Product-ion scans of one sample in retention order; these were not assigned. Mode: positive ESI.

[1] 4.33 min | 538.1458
191.0033/23
207.0315/417
223.0627/999
225.0399/29
265.0232/21
281.0505/877
297.0823/125
299.0625/202
397.3644/32
415.0369/28
503.1064/104
521.1197/467
538.1446/473

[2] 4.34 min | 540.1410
191.0065/26
207.0328/312
208.0341/124
209.0291/257
223.0630/815
224.0649/311
225.0610/614
227.0462/22
281.0515/603
282.0535/296
283.0477/681
297.0789/45
297.0911/22
298.0834/46
299.0567/51
299.0794/170
300.0556/61
301.0581/151
328.9635/22
417.0194/22
417.0455/29
431.0826/21
505.1096/178
505.4142/21
523.1149/738
523.3931/37
523.4486/28
540.1435/999

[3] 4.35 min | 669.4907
59.0622/16
279.0976/12
486.4276/103
610.4206/149
610.4536/11
667.3742/5
669.4847/999

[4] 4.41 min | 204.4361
79.0571/103
84.9938/107
95.0884/198
100.0407/39
102.9674/281
105.0671/81
109.0633/46
109.1000/49
121.0319/94
123.0799/365
126.0199/35
127.9547/280
141.0897/57
141.1428/37
143.9942/84
144.0657/116
149.0233/999
151.0727/231
162.1093/39
163.0253/49
169.0863/702
169.1236/153
169.9676/333
184.0779/84
186.9924/257
187.0985/405
187.1285/42
187.9738/42

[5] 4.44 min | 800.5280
184.0730/153
782.5674/999

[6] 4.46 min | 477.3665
59.0626/143
147.1142/26
149.0227/29
159.0811/21
193.0388/29
197.1314/29
215.1436/71
223.0540/99
243.1723/50
271.2055/156
279.1142/271
305.0312/127
335.1747/450
361.0960/303
417.1589/999
460.2915/40
477.3710/726

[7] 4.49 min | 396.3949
59.0621/999
119.0785/21
149.0197/23
313.1584/25
338.3547/31
396.3907/628

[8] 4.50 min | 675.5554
184.0730/999
185.0757/347
186.0776/174
285.1663/38
321.3109/67
338.3433/666
397.2955/90
615.4202/28
616.1679/37
657.5344/64
673.3735/35

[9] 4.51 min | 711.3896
59.0615/51
88.1102/17
184.0717/7
416.1919/23
600.0260/45
652.4336/40
653.3404/14
694.0996/15
711.3933/999

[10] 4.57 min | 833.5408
184.0701/14
219.1739/41
263.2618/12
279.1187/15
361.0982/12
417.1587/572
486.2219/19
491.4652/22
498.2336/14
592.2681/108
648.3308/56
704.3901/61
742.4457/12
760.4501/27
815.5851/33
833.5436/999

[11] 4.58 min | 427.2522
62.9840/10
69.0712/10
88.1129/58
164.9857/90
165.0963/16
178.9977/145
180.9807/36
192.9735/11
193.1922/17
194.9963/40
247.0631/148
261.0748/20
261.0865/23
263.0535/13
344.9982/8
392.4138/32
409.3624/25
410.4053/41
427.2518/999

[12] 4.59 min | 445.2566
59.0632/115
83.0902/27
157.1411/56
165.0895/173
167.0647/106
167.0771/58
178.9926/80
179.0056/60
247.0536/94
305.2542/26
315.2278/27
362.9248/114
410.3631/61
410.3875/30
427.2277/62
427.2556/999
427.3293/185
427.3517/93
427.3969/216
428.3457/31
428.3603/119
428.3837/572

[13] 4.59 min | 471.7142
132.1440/65
270.2460/70
271.2491/94
282.2509/24
413.2451/87
413.2675/999
436.4295/179

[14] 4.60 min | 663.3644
184.0746/93
185.0812/55
279.1130/13
335.1713/19
400.9757/47
401.0040/26
401.9863/73
478.0411/60
478.0569/55
490.0401/28
490.0609/52
509.1947/47
510.1899/35
542.9189/18
556.0942/40
566.2460/47
603.3557/19
605.3203/26
607.3812/26
621.3019/80
621.3215/36
622.2793/13
622.3099/83
622.3346/90
627.4887/20
643.2993/46
646.1339/123
663.3705/999

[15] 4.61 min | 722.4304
101.1083/12
102.1288/258
509.1866/29
565.2483/23
621.3121/385
720.1234/9
722.4280/999

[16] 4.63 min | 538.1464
147.0613/24
147.0696/32
207.0329/239
223.0652/607
265.0269/49
281.0522/964
297.0775/121
299.0577/185
326.9530/24
326.9715/117
400.9806/107
401.0082/40
415.0319/41
503.0821/101
503.1049/395
503.1342/30
505.1048/30
521.1141/999
521.4475/30
538.1450/605

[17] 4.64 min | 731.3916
111.0543/27
111.0918/497
184.0735/148
321.2588/37
339.2464/15
339.2612/23
340.2949/15
414.2990/156
432.3014/34
445.3152/11
463.3057/12
463.3209/38
463.3500/12
621.3116/51
643.2809/28
643.3027/28
696.5478/29
696.5841/86
713.5182/54
714.5724/98
731.3842/999

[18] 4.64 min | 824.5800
184.0732/188
806.5702/999
824.5791/882

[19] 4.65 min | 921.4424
301.1397/167
643.2899/999
921.4412/732

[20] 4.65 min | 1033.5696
413.2671/365
643.2916/675
1033.5715/999

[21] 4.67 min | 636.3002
133.0806/28
453.1243/52
509.1880/139
565.2373/292
618.4429/122
621.2481/552
621.3073/999
622.3346/246
636.3080/248

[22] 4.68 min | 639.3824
215.1428/28
216.1461/24
223.0513/62
224.0547/40
271.2056/58
272.2091/71
279.1144/74
280.1178/66
335.1767/94
336.1805/116
397.0602/24
398.0635/27
453.1220/88
454.1254/122
509.1837/191
510.1872/281
565.2478/120
566.2497/391
620.3331/28
621.3105/78
622.3126/999
623.3557/26
623.7534/30
623.9495/48
624.3231/73

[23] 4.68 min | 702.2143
147.0656/26
149.0447/24
207.0314/57
221.0840/22
223.0632/240
266.9983/163
281.0506/291
297.0821/172
315.0923/58
341.0176/408
355.0700/915
371.1013/969
415.0396/23
429.0882/731
445.1200/717
463.1297/36
503.1046/33
519.1372/63
643.2935/30
644.2911/47
651.1481/41
667.1735/256
685.1848/48
702.2123/999

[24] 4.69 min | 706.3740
223.0607/219
225.0600/224
268.9976/191
281.0542/201
283.0474/279
299.0788/219
343.0151/455
344.0152/217
345.0148/216
355.0729/290
356.0680/271
357.0676/999
358.0682/475
359.0684/504
371.1020/284
372.1035/371
373.0983/960
374.0961/484
375.0973/500
430.0883/168
431.0854/554
432.0875/380
433.0840/605
447.1175/651
448.1184/438
449.1164/716
671.1802/700
706.3806/741

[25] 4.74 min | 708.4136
88.1134/413
621.3102/12
706.1573/26
708.4138/999

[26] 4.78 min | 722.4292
101.1077/8
102.1283/165
509.1826/8
565.2460/8
621.3107/133
663.4420/5
720.1309/7
722.4307/999

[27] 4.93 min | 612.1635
165.0879/26
166.0941/33
181.0921/27
207.0330/96
223.0605/149
223.0779/19
248.9850/16
266.9937/98
281.0501/721
297.0799/337
299.0617/127
355.0685/704
371.1008/460
373.0778/49
400.9832/30
431.3859/21
432.3671/32
432.4023/74
433.3837/176
433.4061/21
507.8799/34
571.2797/72
571.3118/48
577.4799/36
595.1305/171
595.1656/86
595.4947/25
612.1704/999

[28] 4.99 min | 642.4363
105.0712/114
119.0912/34
313.2664/26
385.2932/38
505.3363/54
505.3633/22
519.3370/88
601.4263/35
601.4661/71
607.4554/24
607.5042/24
625.3350/36
625.4070/999
625.5169/60
642.4396/679

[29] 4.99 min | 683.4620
59.0624/51
104.1102/5
264.2673/26
413.2565/27
494.3897/6
605.2328/7
623.3104/103
623.4424/37
623.4782/13
643.3058/14
683.4629/999

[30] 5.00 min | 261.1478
98.9753/999
99.9777/227
140.0054/229
141.0069/299
155.0629/145
158.9937/293
159.0262/244
159.9901/196
160.0115/98
220.0619/57
244.1138/545

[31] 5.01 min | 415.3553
59.0618/28
85.0648/70
88.1111/27
101.1091/29
119.0845/117
119.0949/24
135.1169/38
151.0744/428
159.0863/18
171.0019/29
177.0891/136
177.1074/29
191.1060/194
205.1163/73
205.1237/42
239.2427/23
257.2422/70
295.1878/50
303.1374/51
341.3047/294
355.1555/28
359.3084/173
374.3288/42
397.3668/73
397.3780/73
398.2865/22
398.3726/146
415.3605/999

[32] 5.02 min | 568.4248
59.0603/36
145.0979/75
177.1074/10
177.1263/31
184.0733/32
295.2380/53
401.2929/140
476.3774/85
568.4283/999

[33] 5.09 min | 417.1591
57.0710/8
139.1257/17
147.1201/75
159.0211/12
162.9478/30
223.0581/27
228.2816/7
228.9979/43
236.2389/11
271.2035/20
279.1209/6
279.1320/12
305.0323/31
305.0420/6
335.1760/77
348.2441/103
348.7480/18
357.2470/286
357.7471/41
361.0885/27
361.1008/34
386.7716/26
387.2650/49
400.3506/14
417.1581/999

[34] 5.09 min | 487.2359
147.0220/107
165.0301/45
210.9905/31
225.0630/20
229.0001/27
305.0331/59
361.0943/90
417.1588/999
487.2404/600

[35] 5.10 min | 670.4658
119.0846/146
129.0587/24
239.2332/82
355.2862/26
385.2944/406
397.2643/21
501.3582/241
519.3644/502
635.4246/53
635.4952/66
653.4553/999
653.5088/67
670.4756/875

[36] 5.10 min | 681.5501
59.0629/7
279.1140/6
468.4718/19
498.4849/122
509.1823/38
565.2488/18
565.2665/11
621.3107/109
621.3482/12
622.3190/11
622.4796/260
639.3181/5
664.4474/8
664.4736/5
681.5528/999

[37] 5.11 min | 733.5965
184.0735/231
675.5433/999
733.5912/220

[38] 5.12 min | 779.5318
184.0733/46
514.4542/93
638.4485/236
697.5206/580
719.2606/18
779.5319/999

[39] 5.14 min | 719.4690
184.0724/487
219.1744/889
301.1438/35
441.2947/129
496.2784/118
616.4008/135
616.4286/38
617.1810/43
646.3886/61
698.5226/27
701.5491/31
702.4512/999

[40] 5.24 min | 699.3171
184.0714/843
516.4503/353
516.4658/785
601.4905/254
601.5259/339
617.1000/343
639.2921/262
639.4758/175
640.4274/87
640.4536/999
675.5419/539
682.3909/632

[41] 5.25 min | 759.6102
184.0729/216
701.5583/999
759.6099/242

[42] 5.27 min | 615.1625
208.0357/36
209.0239/74
223.0603/86
224.0647/87
225.0544/43
225.0689/55
226.0650/53
268.9914/48
281.0518/187
282.0494/242
283.0473/222
284.0498/206
297.0814/117
297.0923/36
298.0829/201
299.0750/174
299.0941/47
300.0785/155
355.0707/114
356.0710/282
357.0638/189
357.0812/75
358.0680/297
374.0832/52
374.1139/40
375.0817/37
598.1389/286
615.1550/999

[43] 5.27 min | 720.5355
184.0717/33
185.0766/8
262.2510/6
280.2609/7
461.7875/10
500.4787/56
501.4724/7
518.4949/52
616.1660/5
621.3488/23
680.4292/13
690.9960/49
718.2363/9
720.5342/999

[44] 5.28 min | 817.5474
163.1087/13
179.1065/12
203.1437/11
217.1593/78
219.1742/451
260.1644/30
346.1758/106
564.3411/424
576.2653/16
632.3320/158
688.3947/198
744.4631/107
759.5806/25
782.5106/194
800.5177/10
817.5421/999

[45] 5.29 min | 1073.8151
540.4598/29
540.4834/22
664.4653/152
723.5384/999
724.5437/132
1073.8198/678

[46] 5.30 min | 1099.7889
165.0868/21
540.4698/29
643.3083/15
654.4194/20
664.4581/129
664.4956/24
723.5397/693
724.5413/118
724.5757/63
776.5456/46
1099.7921/999

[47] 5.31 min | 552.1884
59.0648/140
73.0471/35
147.0695/35
205.1636/24
207.0341/74
221.0829/120
223.0570/35
223.0698/102
223.0838/20
239.0894/32
266.9973/246
281.0515/296
297.0815/186
341.0162/196
355.0675/620
371.1006/999
429.0854/164
445.1211/357
476.2247/57
481.4336/67
494.2263/96
494.2470/47
499.4600/59
517.4575/78
517.4982/70
534.5030/26
535.4858/58
535.5133/40

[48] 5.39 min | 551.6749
59.0637/623
185.1308/109
355.0757/100
445.1002/94
469.3273/250
469.3626/999
469.3931/346
491.2644/59
534.3997/246

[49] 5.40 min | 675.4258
184.0739/180
617.1797/10
640.5107/7
675.4219/999

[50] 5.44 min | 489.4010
59.0628/143
99.0989/7
179.1028/5
335.1210/21
364.3387/14
364.3582/83
364.3769/30
431.3524/8
489.4047/999

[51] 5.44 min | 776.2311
147.0658/25
149.0447/17
184.0730/23
207.0329/41
221.0848/26
223.0640/136
267.0001/125
281.0519/344
297.0830/142
341.0193/293
355.0710/682
371.1020/848
389.1116/75
415.0352/62
429.0900/466
445.1207/516
503.1082/347
519.1392/133
725.1647/27
741.1960/372
776.2316/999

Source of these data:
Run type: pooled QC
Method: reversed-phase LC-MS QTOF positive mode
Data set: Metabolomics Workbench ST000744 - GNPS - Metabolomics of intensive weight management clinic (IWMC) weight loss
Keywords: Metabolomics Workbench, ST000744, MS analysis
MassIVE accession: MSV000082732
